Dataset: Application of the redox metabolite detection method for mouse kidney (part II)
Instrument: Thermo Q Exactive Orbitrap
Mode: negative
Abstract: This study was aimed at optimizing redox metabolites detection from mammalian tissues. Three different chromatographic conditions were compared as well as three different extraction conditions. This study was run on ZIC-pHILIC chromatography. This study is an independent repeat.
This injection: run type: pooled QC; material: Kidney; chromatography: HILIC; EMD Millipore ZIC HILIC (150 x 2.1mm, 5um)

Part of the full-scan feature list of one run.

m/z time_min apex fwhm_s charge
331.054 7.80 3.8e6 14 1
355.052 7.80 3.3e6 20 1
145.014 7.80 2.5e6 12 -
98.967 7.80 1.3e6 6 -
334.047 7.82 1.4e6 14 -
125.007 7.85 1.5e6 18 1
228.993 7.85 1.5e6 34 -
163.025 7.87 7.1e7 21 1
96.970 7.87 6.7e6 9 -
167.021 7.87 6.0e6 12 1
136.033 7.87 1.8e6 6 -
327.057 7.89 3.8e6 18 1
101.024 7.92 2.6e6 16 -
308.051 7.92 1.0e6 13 -
222.098 7.95 3.3e6 16 1
307.048 7.97 9.5e6 13 -
98.967 7.97 2.5e6 18 -
306.052 7.97 2.5e6 13 -
196.075 7.97 1.9e6 18 1
146.082 7.97 1.5e6 16 -
165.041 8.00 7.4e6 19 1
309.046 8.00 2.3e6 23 -
309.064 8.00 1.4e6 13 -
394.965 8.04 1.6e6 3 1
383.115 8.04 1.5e6 16 -
96.970 8.05 7.0e6 13 -
135.030 8.07 1.5e8 18 1
197.987 8.07 4.1e7 19 1
279.053 8.07 2.8e7 16 1
278.057 8.07 6.9e6 16 -
153.997 8.07 6.3e6 19 1
185.969 8.07 1.4e6 18 -
271.067 8.07 1.3e6 11 1
316.991 8.09 8.3e7 17 1
106.996 8.09 3.9e6 18 1
184.961 8.09 2.1e6 19 -
634.991 8.11 2.7e6 12 1
281.051 8.12 5.3e6 16 1
129.019 8.14 3.8e6 22 -
245.043 8.17 4.0e6 15 1
338.973 8.17 1.4e6 22 1
145.014 8.19 6.3e7 21 1
394.966 8.19 1.1e7 3 1
307.048 8.19 9.1e6 3 1
335.043 8.19 6.8e6 3 1
257.982 8.19 2.5e6 3 -
306.052 8.19 2.3e6 3 -
334.047 8.19 1.6e6 3 -
180.991 8.19 1.3e6 18 -
325.095 8.26 2.0e6 15 1
572.081 8.29 3.9e6 13 1
337.042 8.29 1.7e6 17 1
291.036 8.29 1.5e6 13 1
285.536 8.29 1.2e6 13 -
115.004 8.29 1.2e6 22 -
190.036 8.31 3.6e6 22 -
181.072 8.39 1.5e7 18 1
139.985 8.39 1.4e6 6 -
217.048 8.39 1.0e6 22 1
174.041 8.46 1.9e6 21 1
239.115 8.54 1.8e6 15 1
89.024 8.56 2.4e6 10 -
139.985 8.59 7.2e6 10 -
94.981 8.69 7.0e6 18 -
175.025 8.69 5.8e6 6 -
298.115 8.69 1.1e6 12 1
195.051 8.71 2.5e7 15 1
129.019 8.71 5.2e6 40 -
367.106 8.71 2.6e6 12 1
353.090 8.71 1.7e6 11 -
383.101 8.71 1.2e6 10 1
165.041 8.74 1.5e7 15 1
215.033 8.74 4.8e6 16 1
89.024 8.74 4.6e6 10 1
147.030 8.74 4.1e6 41 1
179.056 8.74 3.5e6 29 1
71.014 8.74 3.1e6 13 1
118.051 8.74 2.6e6 13 1
394.966 8.74 2.1e6 3 1
439.149 8.74 1.8e6 10 1
161.046 8.74 1.2e6 23 1
154.062 8.76 5.3e6 15 -
101.024 8.76 3.3e6 28 -
119.035 8.76 2.1e6 25 -
664.120 8.78 2.7e6 13 1
383.047 8.78 1.6e6 19 1
379.069 8.78 1.2e6 13 1
88.040 8.81 3.4e6 6 -
363.074 8.81 2.6e6 6 1
371.084 8.81 2.3e6 10 1
331.555 8.81 1.3e6 11 -
341.073 8.81 1.2e6 8 1
89.024 8.86 4.2e6 15 -
367.052 8.88 1.4e7 17 -
115.004 8.88 6.5e6 6 -
130.062 8.88 3.9e6 17 1
294.029 8.88 1.5e6 17 1
310.126 8.88 1.1e6 13 -
125.018 8.93 1.9e6 19 -
368.056 8.93 1.8e6 19 -
436.159 8.93 1.4e6 16 -
242.080 8.95 2.0e6 14 1
328.117 8.95 1.6e6 10 -
256.096 8.98 1.1e7 15 1
319.100 8.98 8.2e6 16 -
88.040 8.98 6.0e6 10 -
387.165 8.98 3.0e6 13 -
428.110 8.98 2.6e6 12 -
245.114 8.98 1.3e6 9 -
434.133 8.98 1.1e6 14 -
226.049 9.00 1.6e6 16 -
171.007 9.00 5.3e7 16 1
197.022 9.00 8.8e6 16 -
175.017 9.00 7.7e6 12 -
175.013 9.00 2.1e6 17 -
175.012 9.00 1.5e6 12 -
197.007 9.00 1.3e6 29 -
318.096 9.03 8.2e7 15 -
432.128 9.03 3.0e7 13 1
71.014 9.03 2.8e6 22 -
320.101 9.03 1.6e6 16 -
373.039 9.03 1.3e6 21 -
381.111 9.05 1.8e7 13 1
174.017 9.05 8.6e6 26 -
557.144 9.05 6.2e6 11 1
175.031 9.05 5.6e6 23 -
608.161 9.05 4.5e6 13 1
87.009 9.05 3.6e6 23 -
603.160 9.05 3.2e6 11 1
113.024 9.05 2.9e6 38 -
175.035 9.05 2.7e6 16 -
779.196 9.05 1.4e6 9 -
175.086 9.05 1.2e6 10 -
134.047 9.05 1.2e6 12 -
524.093 9.05 1.2e6 10 -
124.002 9.05 1.0e6 12 -
346.056 9.07 9.4e7 13 1
175.025 9.10 1.3e9 20 1
351.057 9.10 5.0e7 21 -
522.088 9.10 1.9e7 12 1
693.123 9.10 1.9e6 9 1
472.074 9.10 1.9e6 12 -
114.020 9.10 1.8e6 20 -
124.012 9.10 1.2e6 6 -
506.125 9.12 1.2e6 11 -
115.004 9.12 1.8e7 20 1
300.040 9.15 5.1e7 15 1
471.071 9.15 1.3e7 12 -
352.061 9.15 6.8e6 21 1
125.007 9.15 1.5e6 16 -
322.022 9.17 1.6e6 18 -
251.018 9.17 1.1e6 13 -
124.007 9.20 1.9e8 20 1
359.043 9.20 1.2e7 16 1
186.004 9.20 9.6e6 20 1
362.037 9.20 7.2e6 19 -
358.047 9.20 3.3e6 16 -
456.087 9.20 1.7e6 22 1
249.022 9.21 1.1e7 13 -
175.017 9.22 6.5e6 10 -
175.019 9.22 4.1e6 7 -
79.957 9.22 1.4e6 13 -
271.004 9.22 1.4e6 15 -
499.052 9.22 1.3e6 9 -
406.009 9.24 2.6e6 13 -
145.062 9.29 2.0e7 15 1
662.104 9.29 1.9e7 13 -
540.054 9.29 7.8e6 13 1
787.121 9.29 3.3e6 13 1
838.140 9.29 2.7e6 12 1
375.038 9.29 1.1e6 15 -
663.107 9.34 4.6e6 13 1
385.063 9.37 1.9e6 28 -
371.084 9.37 1.4e6 14 1
94.981 9.39 6.9e6 111 -
131.046 9.39 1.3e6 13 -
195.051 9.41 6.1e6 18 -
324.094 9.51 1.3e6 15 1
110.985 9.56 2.1e6 6 -
102.056 9.56 2.0e6 6 -
145.014 9.56 1.7e6 13 -
331.072 9.61 1.9e7 37 -
277.944 9.61 2.7e6 13 1
74.025 9.61 1.9e6 7 -
321.131 9.61 1.2e6 13 1
110.985 9.64 2.9e6 6 -
315.081 9.64 1.8e6 10 1
146.046 9.69 1.5e8 13 1
174.041 9.69 6.3e6 13 1
102.056 9.69 4.8e6 12 1
332.076 9.69 2.1e6 37 -
173.009 9.69 1.1e6 38 -
78.959 9.69 1.0e6 9 -
128.035 9.71 1.0e7 15 1
168.028 9.71 2.2e6 16 -
369.044 9.73 2.0e6 12 1
307.115 9.73 1.7e6 15 1
74.025 9.73 2.9e6 10 -
96.970 9.73 1.6e6 6 -
87.009 9.76 1.4e6 28 -
